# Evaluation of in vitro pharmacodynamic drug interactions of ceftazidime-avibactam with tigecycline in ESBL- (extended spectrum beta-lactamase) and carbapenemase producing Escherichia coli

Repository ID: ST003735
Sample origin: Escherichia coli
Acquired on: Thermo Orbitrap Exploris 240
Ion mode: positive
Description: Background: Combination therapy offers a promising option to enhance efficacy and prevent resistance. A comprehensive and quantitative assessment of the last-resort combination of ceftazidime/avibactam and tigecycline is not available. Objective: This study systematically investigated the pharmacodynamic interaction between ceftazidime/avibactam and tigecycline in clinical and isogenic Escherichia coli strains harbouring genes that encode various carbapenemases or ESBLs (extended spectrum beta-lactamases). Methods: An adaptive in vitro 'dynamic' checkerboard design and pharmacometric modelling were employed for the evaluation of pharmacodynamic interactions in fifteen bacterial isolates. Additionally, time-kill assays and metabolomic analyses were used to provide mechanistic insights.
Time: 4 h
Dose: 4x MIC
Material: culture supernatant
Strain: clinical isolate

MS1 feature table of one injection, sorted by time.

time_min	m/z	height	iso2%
8.56	527.8489	5.1e4	-
8.56	166.0902	4.3e4	-
8.56	138.0911	3.3e4	-
8.56	190.1435	3.3e4	-
8.56	296.1600	3.1e4	-
8.57	403.1755	3.8e4	-
8.57	156.1129	3.3e4	-
8.57	72.0794	3.1e4	-
8.59	381.8737	7.2e4	-
8.59	582.5922	3.3e4	-
8.59	271.1287	3.1e4	-
8.60	258.1810	4.3e4	-
8.60	484.7795	3.5e4	-
8.60	396.7522	2.9e4	-
8.60	114.1276	2.8e4	-
8.62	267.1085	6.6e5	-
8.62	84.0806	3.1e5	-
8.62	295.1285	1.7e5	-
8.62	198.0871	5.9e4	-
8.62	132.0984	5.0e4	-
8.62	132.1050	4.4e4	-
8.62	277.2131	4.3e4	-
8.62	386.8290	4.2e4	-
8.62	275.2172	3.8e4	-
8.62	148.0868	3.7e4	-
8.62	166.0908	3.1e4	-
8.62	221.1031	2.9e4	-
8.63	247.1286	7.0e4	-
8.63	494.1275	4.4e4	-
8.63	733.0215	3.6e4	-
8.63	137.9829	3.1e4	-
8.63	169.0721	2.9e4	-
8.65	373.1749	1.9e5	-
8.65	591.0911	1.6e5	-
8.65	134.0710	1.2e5	-
8.65	354.1690	1.1e5	-
8.65	188.1045	4.3e4	-
8.65	266.1053	3.5e4	-
8.65	168.0766	3.2e4	-
8.65	190.1073	3.1e4	-
